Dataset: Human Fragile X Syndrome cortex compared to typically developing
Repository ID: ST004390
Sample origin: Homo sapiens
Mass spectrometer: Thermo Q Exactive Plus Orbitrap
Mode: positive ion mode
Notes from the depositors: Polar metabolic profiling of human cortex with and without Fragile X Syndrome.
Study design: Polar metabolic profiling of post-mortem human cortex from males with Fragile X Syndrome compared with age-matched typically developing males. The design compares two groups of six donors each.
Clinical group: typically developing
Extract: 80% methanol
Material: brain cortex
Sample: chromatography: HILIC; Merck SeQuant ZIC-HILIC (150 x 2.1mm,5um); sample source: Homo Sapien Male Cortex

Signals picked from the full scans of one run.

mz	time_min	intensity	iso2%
691.012	11.58	3.0e5	-
633.596	11.58	2.7e5	-
786.355	11.58	2.3e5	-
844.418	11.58	2.2e5	-
735.462	11.58	2.0e5	-
911.972	11.58	1.8e5	-
949.718	11.58	1.4e5	-
177.087	11.58	9.9e4	-
712.668	11.61	5.6e5	-
670.688	11.61	5.1e5	-
690.951	11.61	4.5e5	-
712.605	11.61	4.1e5	-
760.145	11.61	4.0e5	-
670.718	11.61	4.0e5	-
651.640	11.61	4.0e5	-
670.925	11.61	3.9e5	-
691.255	11.61	3.8e5	-
691.194	11.61	3.7e5	-
691.225	11.61	3.7e5	-
735.496	11.61	2.7e5	-
814.369	11.61	2.5e5	-
760.012	11.61	2.5e5	-
651.554	11.61	2.4e5	-
912.011	11.61	2.3e5	-
735.432	11.61	2.2e5	-
616.498	11.61	2.1e5	-
633.512	11.61	2.0e5	-
949.761	11.61	2.0e5	-
712.479	11.61	2.0e5	-
633.651	11.61	1.9e5	-
690.527	11.61	1.9e5	-
712.074	11.61	1.7e5	-
670.248	11.61	1.7e5	-
844.382	11.61	1.4e5	-
652.356	11.61	9.3e4	-
712.637	11.63	5.6e5	-
691.102	11.63	5.0e5	-
670.863	11.63	4.1e5	-
691.163	11.63	3.6e5	-
690.981	11.63	3.3e5	-
735.819	11.63	3.3e5	-
651.526	11.63	3.2e5	-
712.731	11.63	3.0e5	-
786.219	11.63	2.8e5	-
712.794	11.63	2.8e5	-
651.583	11.63	2.7e5	-
759.944	11.63	2.3e5	-
735.528	11.63	2.2e5	-
760.045	11.63	2.2e5	-
911.811	11.63	2.0e5	-
735.753	11.63	1.8e5	-
876.896	11.63	1.7e5	-
633.678	11.63	1.4e5	-
712.856	11.63	1.4e5	-
691.739	11.63	1.3e5	-
651.498	11.63	1.3e5	-
691.072	11.66	5.0e5	-
651.669	11.66	3.3e5	-
786.289	11.66	2.6e5	-
911.891	11.66	2.5e5	-
712.887	11.66	2.5e5	-
814.262	11.66	2.0e5	-
786.461	11.66	2.0e5	-
671.454	11.66	1.9e5	-
633.455	11.66	1.8e5	-
712.762	11.68	6.0e5	-
735.690	11.68	3.9e5	-
786.323	11.68	3.3e5	-
735.788	11.68	3.0e5	-
633.567	11.68	2.5e5	-
760.178	11.68	2.4e5	-
786.254	11.68	2.4e5	-
692.506	11.68	1.3e5	-
651.211	11.68	1.1e5	-
735.592	11.71	4.3e5	-
651.698	11.71	4.1e5	-
712.543	11.71	3.8e5	-
760.211	11.71	3.8e5	-
691.133	11.71	3.7e5	-
735.625	11.71	3.6e5	-
651.725	11.71	2.0e5	-
715.199	11.71	1.9e5	-
844.456	11.71	1.9e5	-
760.278	11.71	1.9e5	-
693.435	11.71	1.5e5	-
876.935	11.71	1.5e5	-
341.003	11.71	1.2e5	-
633.761	11.75	1.1e5	-
651.755	11.78	3.0e5	-
670.454	11.78	1.8e5	-
269.211	11.78	7.0e4	-
162.132	11.80	3.5e5	-
786.184	11.80	1.0e5	-
698.650	11.83	2.1e5	-
675.428	11.83	2.0e5	-
723.566	11.83	1.5e5	-
674.362	11.83	1.3e5	-
698.581	11.85	2.0e5	-
696.082	11.85	1.6e5	-
698.685	11.85	1.4e5	-
653.578	11.85	1.4e5	-
696.244	11.85	1.2e5	-
698.720	11.88	2.6e5	-
698.615	11.88	2.0e5	-
750.104	11.88	1.7e5	-
723.459	11.88	1.5e5	-
674.517	11.88	1.2e5	-
750.328	11.88	1.2e5	-
675.297	11.88	1.1e5	-
933.885	11.88	1.0e5	-
723.495	11.90	1.4e5	-
702.409	11.90	1.3e5	-
653.544	11.90	1.3e5	-
744.155	11.90	1.1e5	-
188.176	11.90	8.5e4	-
696.178	11.92	1.8e5	-
933.717	11.92	1.7e5	-
696.211	11.92	1.4e5	-
115.081	11.95	2.0e5	-
680.365	11.95	2.0e5	-
680.333	11.95	1.9e5	-
675.361	11.95	1.6e5	-
933.664	11.95	1.5e5	-
676.922	11.95	1.1e5	-
220.925	12.00	8.4e4	-
727.147	12.02	1.8e5	-
727.253	12.02	1.7e5	-
142.948	12.02	1.2e5	-
735.657	12.05	2.5e5	-
680.301	12.05	1.5e5	-
659.136	12.05	1.4e5	-
988.584	12.05	1.3e5	-
252.134	12.05	7.5e4	-
250.038	12.05	6.1e4	-
659.746	12.09	9.0e4	-
161.980	12.09	8.7e4	-
650.899	12.12	1.3e5	-
714.643	12.12	1.3e5	-
125.108	12.12	5.3e4	-
691.011	12.14	1.3e5	-
670.923	12.14	9.8e4	-
128.954	12.17	1.7e5	-
651.128	12.17	1.1e5	-
150.058	12.17	5.7e4	-
933.997	12.19	1.3e5	-
933.829	12.19	1.2e5	-
988.523	12.19	1.1e5	-
487.213	12.19	9.1e4	-
814.405	12.19	8.5e4	-
164.930	12.19	7.5e4	-
179.991	12.19	6.1e4	-
738.368	12.22	8.2e4	-
659.823	12.22	7.5e4	-
122.006	12.24	6.0e4	-
988.819	12.27	6.3e4	-
72.045	12.27	4.7e4	-
158.083	12.29	1.1e5	-
143.154	12.29	5.2e4	-
691.044	12.31	1.3e5	-
670.805	12.31	1.2e5	-
714.892	12.31	1.1e5	-
670.834	12.31	9.5e4	-
181.031	12.31	5.2e4	-
83.050	12.31	4.3e4	-
157.170	12.34	3.1e5	-
163.054	12.34	4.8e4	-
988.465	12.36	1.2e5	-
156.102	12.36	5.6e4	-
172.133	12.36	5.1e4	-
705.221	12.39	9.6e4	-
254.135	12.39	6.7e4	-
113.060	12.39	6.6e4	-
691.102	12.41	1.0e5	-
161.096	12.41	5.5e4	-
786.358	12.46	1.2e5	-
705.055	12.46	1.1e5	-
714.559	12.46	8.6e4	-
286.958	12.46	6.5e4	-
769.332	12.46	6.3e4	-
178.035	12.46	6.2e4	-
705.306	12.48	1.9e5	-
108.073	12.48	1.7e5	-
147.106	12.48	1.2e5	-
670.777	12.48	1.1e5	-
659.901	12.48	1.0e5	-
933.943	12.48	7.5e4	-
141.091	12.48	5.1e4	-
254.147	12.51	3.1e5	-
276.155	12.51	1.2e5	-
276.129	12.51	7.8e4	-
267.059	12.51	6.5e4	-
102.055	12.51	5.6e4	-
443.253	12.53	3.6e5	-
218.186	12.53	2.7e5	-
198.112	12.53	1.6e5	-
200.139	12.53	7.5e4	-
159.157	12.53	5.6e4	-
214.155	12.56	6.0e5	-
215.139	12.56	3.3e5	-
197.128	12.56	2.2e5	-
167.082	12.56	1.5e5	-
714.809	12.56	1.2e5	-
148.097	12.56	5.7e4	-
933.886	12.58	1.4e5	-
130.081	12.58	1.3e5	-
204.171	12.58	1.2e5	-
243.185	12.58	1.1e5	-
188.130	12.58	4.8e4	-
233.163	12.60	1.6e5	-
670.806	12.60	1.5e5	-
650.974	12.60	1.1e5	-
304.066	12.63	4.5e5	-
367.134	12.63	3.9e5	-
988.584	12.63	1.8e5	-
276.071	12.63	1.6e5	-
286.056	12.63	1.5e5	-
366.040	12.63	1.4e5	-
933.996	12.63	1.4e5	-
988.702	12.63	1.2e5	-
258.061	12.63	1.1e5	-
204.134	12.63	1.1e5	-
212.106	12.63	1.0e5	-
184.073	12.63	9.2e4	-
212.055	12.63	9.2e4	-
82.066	12.63	7.7e4	-
807.569	12.63	7.2e4	-
213.094	12.63	6.6e4	-
148.110	12.65	2.3e5	-
360.032	12.65	1.3e5	-
705.138	12.65	1.2e5	-
490.151	12.65	9.1e4	-
173.128	12.65	8.7e4	-
226.086	12.65	7.9e4	-
172.133	12.65	5.6e4	-
147.107	12.68	1.9e5	-
933.606	12.68	1.5e5	-
315.187	12.68	1.5e5	-
659.670	12.68	1.3e5	-
659.825	12.68	1.2e5	-
194.045	12.68	1.2e5	-
147.121	12.68	7.5e4	-
210.109	12.70	2.9e5	-
130.082	12.70	1.5e5	-
112.076	12.70	1.4e5	-
212.087	12.70	1.0e5	-
212.084	12.70	8.5e4	-
191.077	12.73	4.1e5	-
884.682	12.73	1.1e5	-
337.169	12.73	1.0e5	-
101.108	12.73	1.0e5	-
769.149	12.73	8.8e4	-
303.214	12.73	5.7e4	-
255.097	12.75	5.1e5	-
241.180	12.75	5.4e4	-
250.051	12.77	1.9e5	-
185.069	12.77	1.1e5	-
141.091	12.77	7.1e4	-
209.075	12.80	1.7e5	-
988.465	12.80	1.4e5	-
267.059	12.80	7.1e4	-
249.067	12.80	6.1e4	-
114.055	12.80	4.7e4	-
101.116	12.80	4.2e4	-
271.143	12.82	1.6e5	-
76.076	12.82	7.1e4	-
289.041	12.82	7.0e4	-
219.174	12.82	5.1e4	-
220.925	12.85	6.4e4	-
256.101	12.87	7.2e4	-
231.069	12.87	5.0e4	-
212.106	12.90	7.4e4	-
793.250	12.90	7.0e4	-
116.062	12.90	5.3e4	-
217.107	12.90	4.2e4	-
215.154	12.92	6.2e5	-
203.007	12.92	1.0e5	-
243.186	12.92	9.9e4	-
167.154	12.92	6.6e4	-
186.114	12.92	6.3e4	-
705.222	12.94	1.0e5	-
142.948	12.94	9.4e4	-
164.930	12.94	6.5e4	-
659.746	12.97	8.7e4	-
143.154	12.97	4.8e4	-
109.076	12.99	5.1e4	-
147.076	12.99	5.1e4	-
120.972	12.99	4.9e4	-
175.110	13.02	4.5e5	-
129.084	13.02	1.1e5	-
122.006	13.02	6.0e4	-
186.944	13.02	5.6e4	-
988.643	13.04	1.9e5	-
166.046	13.04	5.5e4	-
175.103	13.06	1.1e5	-
314.269	13.06	5.8e4	-
651.128	13.09	8.6e4	-
115.095	13.11	7.6e4	-
114.055	13.14	6.8e4	-
198.104	13.14	6.7e4	-
240.142	13.14	5.4e4	-
175.095	13.16	1.1e5	-
113.071	13.16	5.8e4	-
714.892	13.19	7.2e4	-
213.075	13.21	1.5e5	-
371.199	13.21	7.7e4	-
219.083	13.23	3.8e5	-
349.230	13.23	3.1e5	-
157.108	13.23	2.7e5	-
292.198	13.23	1.1e5	-
241.064	13.23	6.8e4	-
393.181	13.23	6.6e4	-
253.096	13.23	5.4e4	-
187.096	13.23	5.1e4	-
371.212	13.26	2.4e5	-
175.143	13.26	1.5e5	-
175.098	13.26	1.5e5	-
933.664	13.26	1.4e5	-
180.074	13.26	6.4e4	-
175.127	13.28	6.1e5	-
179.090	13.28	1.8e5	-
175.107	13.28	1.8e5	-
175.135	13.28	1.6e5	-
112.087	13.28	1.6e5	-
114.103	13.28	1.4e5	-
98.060	13.28	7.1e4	-
237.081	13.28	5.8e4	-
259.063	13.28	5.5e4	-
251.200	13.28	4.5e4	-
238.115	13.31	2.7e5	-
235.057	13.31	9.9e4	-
252.163	13.31	8.0e4	-
131.129	13.31	6.8e4	-
175.125	13.33	4.7e5	-
130.590	13.33	1.0e5	-
175.104	13.33	1.0e5	-
933.718	13.33	8.9e4	-
201.098	13.33	8.9e4	-
140.011	13.35	4.4e4	-
933.608	13.38	1.4e5	-
122.578	13.38	9.9e4	-
137.107	13.43	5.2e4	-
143.154	13.43	4.7e4	-
99.092	13.45	5.1e4	-
139.075	13.48	3.8e4	-
243.185	13.50	9.1e4	-
705.140	13.50	7.4e4	-
216.158	13.50	6.5e4	-
212.212	13.50	6.2e4	-
933.942	13.50	6.0e4	-
884.577	13.52	6.9e4	-
212.164	13.52	4.3e4	-
988.585	13.55	8.9e4	-
172.146	13.55	4.0e4	-
212.106	13.57	4.7e4	-
105.074	13.57	4.3e4	-
158.118	13.60	4.7e4	-
419.315	13.65	3.3e5	-
220.925	13.67	7.0e4	-
190.138	13.67	7.0e4	-
186.196	13.67	3.8e4	-
271.227	13.67	3.6e4	-
75.056	13.69	4.8e4	-
99.092	13.74	4.8e4	-
115.054	13.77	3.6e4	-
272.185	13.79	4.2e4	-
198.185	13.79	3.7e4	-
933.719	13.82	6.2e4	-
154.086	13.82	3.6e4	-
163.054	13.84	4.6e4	-
219.174	13.86	4.0e4	-
163.075	13.89	3.8e4	-
933.830	13.91	8.1e4	-
158.118	13.91	4.9e4	-
182.009	13.91	4.0e4	-
255.232	13.94	4.9e4	-
161.980	13.94	4.9e4	-
201.973	13.96	5.6e4	-
96.958	13.96	4.1e4	-
183.102	13.99	3.7e4	-
98.072	13.99	3.6e4	-
305.218	14.01	8.4e4	-
212.105	14.01	4.6e4	-
288.196	14.01	4.1e4	-
166.123	14.01	3.2e4	-
156.050	14.06	4.2e4	-
365.207	14.08	3.5e4	-
118.090	14.11	5.5e4	-
157.097	14.11	3.4e4	-
933.887	14.13	7.2e4	-
216.158	14.13	5.6e4	-
129.048	14.13	5.0e4	-
220.133	14.13	4.6e4	-
253.216	14.13	4.2e4	-
130.123	14.13	3.8e4	-
122.097	14.13	3.6e4	-
874.823	14.13	3.5e4	-
242.175	14.16	3.8e4	-
79.022	14.16	3.7e4	-
271.227	14.16	3.5e4	-
249.185	14.16	2.9e4	-
